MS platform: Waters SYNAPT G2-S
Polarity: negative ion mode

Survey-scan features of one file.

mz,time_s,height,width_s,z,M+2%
508.218,208,1.1e3,8,1,-
282.134,208,7.7e2,8,-,-
675.079,208,5.6e2,4,-,-
533.162,209,2.4e3,5,-,-
407.096,209,1.9e3,5,-,-
489.100,209,1.8e3,5,-,-
265.144,209,1.7e3,6,-,-
319.138,209,1.2e3,5,-,-
377.143,209,1.2e3,6,-,-
194.927,209,9.2e2,37,-,-
362.162,209,7.4e2,10,-,-
559.117,209,4.3e2,11,-,-
301.165,209,4.1e2,8,-,-
337.041,209,3.6e2,13,-,-
350.997,209,3.4e2,16,-,-
273.076,211,5.2e3,5,-,-
485.166,211,4.1e3,5,1,-
606.253,211,3.3e3,7,1,-
455.187,211,2.4e3,7,-,-
523.122,211,1.3e3,7,-,-
627.095,211,9.6e2,5,-,-
621.079,211,9.5e2,6,-,-
569.054,211,9.4e2,4,-,-
172.076,211,8.5e2,22,-,-
487.123,211,8.3e2,6,-,-
248.096,211,7.7e2,8,-,-
668.157,211,6.2e2,4,-,-
569.118,211,5.6e2,5,-,-
369.189,211,5.1e2,5,-,-
333.189,211,4.8e2,6,-,-
127.077,211,4.0e2,13,-,-
517.155,211,3.9e2,7,-,-
525.118,211,3.6e2,6,-,-
285.170,211,3.1e2,14,-,-
433.111,212,3.4e3,5,-,-
833.280,212,3.1e3,5,-,-
491.116,212,1.3e3,7,-,-
141.092,212,1.3e3,7,-,-
543.039,212,1.2e3,6,-,-
565.022,212,1.1e3,5,-,-
